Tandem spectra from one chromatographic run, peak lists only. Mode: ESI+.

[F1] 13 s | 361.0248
# LARGE, >25%
244.0775	143.0303	90.9763
# SMALL, <25%
328.1031	274.0897	273.1434	226.9505	202.0684	163.0773	162.0739	158.9638	134.0207	113.0178	105.0339

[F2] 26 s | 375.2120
# LARGE, >25%
375.2113	285.1797
# SMALL, <25%
305.1330	286.1874	284.1730	256.1790	229.1166	227.1003	215.0993	214.0944	195.1464	191.0788	165.0670	137.0709

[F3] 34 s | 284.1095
# LARGE, >25%
284.1090	194.0768	184.0259	138.0221
# SMALL, <25%
224.0876	202.0382	185.0407	174.0431	156.0318	156.0113	137.0675	123.0519	121.0646	84.9588

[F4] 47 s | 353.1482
# LARGE, >25%
219.0521	191.0593	173.0475	171.0313
# SMALL, <25%
237.0634	209.0703	207.0544	192.0594	189.0423	157.0819	151.0249	130.9995	115.0048	112.9886

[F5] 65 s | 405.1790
# LARGE, >25%
245.0686	227.0574	217.0741	199.0634	181.0520
# SMALL, <25%
341.1650	323.1508	263.0805	246.0718	235.0831	228.0616	218.0775	200.0670	183.1003

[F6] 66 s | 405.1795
# LARGE, >25%
245.0688	227.0586	217.0744	199.0628	181.0527
# SMALL, <25%
341.1595	323.1531	263.0796	246.0729	235.0842	218.0771	200.0655	183.1000	182.0543

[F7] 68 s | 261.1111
# LARGE, >25%
217.0746	199.0614	181.0513	171.0854	143.1058	135.0531	126.9840	125.0940	118.0454
# SMALL, <25%
184.1014	162.0818	155.0404	132.9570	107.0841

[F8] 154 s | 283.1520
# LARGE, >25%
265.1524
# SMALL, <25%
281.1889	281.1353	267.1617	266.1533	237.1593	186.0905	183.1081	177.1373	167.0803	154.0715	146.0615	114.0649	105.0309

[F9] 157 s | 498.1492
# LARGE, >25%
471.1120	317.0861	251.1229	185.0802	153.0536
# SMALL, <25%
441.1694	283.1553	261.1085	252.1273	241.1440	209.0788	194.0554	186.0830	97.0259

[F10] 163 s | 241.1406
# LARGE, >25%
241.1392
# SMALL, <25%
239.1722	239.1244	221.1652	163.0744	153.0998	149.0709	138.0899	137.0224	135.0893	105.0689	105.0323	97.0637	81.0682

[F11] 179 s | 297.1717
# LARGE, >25%
297.1696	279.1690	261.1584	237.1602
# SMALL, <25%
295.2029	295.1539	280.1760	262.1622	233.1650	219.1463	205.1678	205.1338	191.1548	149.0631

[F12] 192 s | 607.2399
# LARGE, >25%
607.2405	365.1396
# SMALL, <25%
605.2225	574.2050	446.1881	445.1893	444.1735	366.1432	351.1839	337.1046	267.1592	265.1447	189.0503	181.0493

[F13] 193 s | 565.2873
# LARGE, >25%
565.2862	337.1068
# SMALL, <25%
563.2258	563.1781	339.1767	338.1086	337.1659	323.1436	307.1559	281.1404	267.1591	250.0774	249.1152	249.0728

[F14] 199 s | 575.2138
# LARGE, >25%
575.2132	572.3265
# SMALL, <25%
573.3317	571.3253	397.1274	365.1356	338.1006	337.1074	307.1530	293.1399	265.1437	261.1115	181.0494	167.0702

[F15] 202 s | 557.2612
# LARGE, >25%
557.2605	555.2449
# SMALL, <25%
554.2938	392.2198	338.1068	337.1080	307.1598	303.0898	293.1404	275.1274	267.1570	181.0824	181.0481	123.0455

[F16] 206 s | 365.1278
# LARGE, >25%
365.1228	137.0597
# SMALL, <25%
349.2038	277.0710	267.1539	242.1404	210.0733	206.1198	178.0861	175.0741	163.0738	138.0622	131.0487	105.0340

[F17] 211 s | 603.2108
# LARGE, >25%
603.2101
# SMALL, <25%
442.1573	441.1548	440.1465	343.1027	337.1083	321.1320	307.1539	291.1235	185.0433	182.0547	181.1239	181.0504	155.0701

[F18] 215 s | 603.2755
# LARGE, >25%
415.1675	263.0823	245.0713	227.0607
# SMALL, <25%
417.1736	416.1703	396.2116	395.2078	264.0872	246.0754	233.0774	228.0649	211.1699	181.0509

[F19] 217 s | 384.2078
# LARGE, >25%
384.2067
# SMALL, <25%
382.2267	369.1927	365.2480	365.1949	364.2292	198.1150	183.1016	178.1600	177.1116	140.0679	107.0483	105.0381	89.0594

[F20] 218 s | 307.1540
# LARGE, >25%
307.1548
# SMALL, <25%
305.1854	305.1354	291.2110	290.2126	289.1361	288.1982	229.0547	213.0798	189.0993	180.1023	161.1069	160.9921	95.0867

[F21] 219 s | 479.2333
# LARGE, >25%
477.2704	187.1121	133.0639	107.0492
# SMALL, <25%
477.2391	281.1501	275.0901	267.1574	263.1264	249.1118	231.0935	225.1476	147.0816	108.0531

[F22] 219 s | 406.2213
# LARGE, >25%
406.2206
# SMALL, <25%
404.2193	403.7170	403.2118	391.2091	287.1517	277.0954	251.0873	233.0730	177.1122	149.0606	144.0826	133.0864	89.0606

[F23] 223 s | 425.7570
# LARGE, >25%
232.0731	180.1017
# SMALL, <25%
424.2416	423.2455	423.1983	407.2598	403.2168	321.1227	217.0504	181.1051	177.1132	149.0603	133.0864	89.0603

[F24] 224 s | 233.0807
# LARGE, >25%
233.0802	197.0145	179.0036	160.9921	106.0376	105.0345
# SMALL, <25%
215.0244	201.0087	182.9960	180.0072	164.9854	161.9945	118.0034	77.0399

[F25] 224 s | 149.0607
# LARGE, >25%
105.0341	77.0388
# SMALL, <25%
149.0606	106.0376	95.0496

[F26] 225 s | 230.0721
# LARGE, >25%
197.0139	179.0029	160.9922	149.0607	105.0340
# SMALL, <25%
215.0248	165.9952	163.0300	150.0640	147.9844	145.0178	106.0369	100.9916	77.0387

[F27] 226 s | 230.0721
# LARGE, >25%
197.0139	179.0029	160.9925	149.0605	105.0340
# SMALL, <25%
215.0245	165.9951	150.0639	147.9851	145.0179	117.0012	106.0373	100.9917	77.0387

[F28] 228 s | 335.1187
# LARGE, >25%
333.2220	267.0546	230.0726	215.0253	197.0152	181.0512	179.0038	160.9935	105.0345
# SMALL, <25%
332.2141	319.2428	285.0656	149.0612	145.0177

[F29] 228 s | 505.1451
# LARGE, >25%
472.7619	472.2630	295.0536	233.0796
# SMALL, <25%
502.2790	490.3043	480.2489	473.2671	295.1915	293.1403	267.0570	249.0457	197.0119	160.9901

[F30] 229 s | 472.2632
# LARGE, >25%
472.2621
# SMALL, <25%
470.2516	469.7583	469.2545	267.1236	265.1447	263.1261	262.1140	261.1130	234.0829	233.0806	177.1140	133.0872	89.0599

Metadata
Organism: Homo sapiens
Instrument: maXis
Method: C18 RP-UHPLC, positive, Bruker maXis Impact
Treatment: before probiotic supplement
Material: rectal swab
Clinical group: pregnant
Dataset: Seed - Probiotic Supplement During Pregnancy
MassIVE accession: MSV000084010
